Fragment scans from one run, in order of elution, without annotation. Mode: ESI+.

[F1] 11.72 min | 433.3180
301.1141|100;84.0734|80;299.2588|44;95.0802|26;109.0934|24;81.0620|21;123.1112|20;341.3052|19;300.2618|18;203.0997|17

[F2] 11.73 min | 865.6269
865.6287|100;565.5221|51;301.1145|37;566.5213|31;540.7729|11;81.0630|10;86.0987|8;302.1212|8;95.0759|8;341.3012|6

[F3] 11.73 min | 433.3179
301.1144|100;84.0731|71;299.2561|48;81.0620|38;341.3036|29;129.0955|28;109.0944|24;283.1079|20;271.2357|18;95.0797|18

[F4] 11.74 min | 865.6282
865.6286|100;565.5213|63;566.5264|14;301.1142|14;109.0937|11;85.0922|9;567.5112|7;267.2709|6;111.1131|5;266.0863|5

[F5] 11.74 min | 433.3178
301.1155|100;84.0730|89;95.0788|48;299.2558|35;137.1280|27;123.1117|24;81.0626|22;271.2275|22;203.1000|19;341.3022|18

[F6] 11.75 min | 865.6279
865.6289|100;565.5198|45;301.1166|28;566.5242|24;84.0742|9;567.5258|6;283.0946|4;85.0733|3;109.0956|3;549.5609|3

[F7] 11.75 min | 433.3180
301.1160|100;84.0738|69;299.2574|44;95.0789|23;129.0964|23;341.3019|19;81.0627|17;109.0960|13;186.1101|13;271.2214|12

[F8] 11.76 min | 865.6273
865.6258|100;565.5209|35;301.1145|12;566.5213|7;95.0794|5;567.5306|4;84.0743|3;81.0618|3;272.2252|3;94.0585|3

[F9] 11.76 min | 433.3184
301.1154|100;84.0729|47;95.0797|38;85.0936|38;81.0634|24;83.0773|21;129.0968|18;299.2567|18;109.0943|17;283.1102|17

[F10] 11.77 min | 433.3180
301.1150|100;84.0735|31;299.2584|24;95.0794|17;283.1034|16;109.0957|16;97.0923|13;83.0766|12;271.2255|12;341.3020|12

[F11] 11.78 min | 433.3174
301.1138|100;84.0734|45;299.2562|22;341.3045|18;97.0931|16;95.0791|14;109.0952|13;271.2242|12;85.0939|11;300.2611|10

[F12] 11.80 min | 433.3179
301.1154|100;84.0734|65;299.2569|39;95.0778|38;85.0953|22;109.0955|17;81.0628|15;284.0909|14;341.3056|14;129.0964|11

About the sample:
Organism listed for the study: Homo sapiens
MS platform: maXis
This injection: setting: aerobic; medium: tryptic soy broth; method: C18 reverse phase, positive ESI, maXis Impact HD; extract: SPE, 100% methanol elution; material: culture supernatant; strain: Staphylococcus epidermidis M23864:W2
Project: HMP cultures full set
Accession: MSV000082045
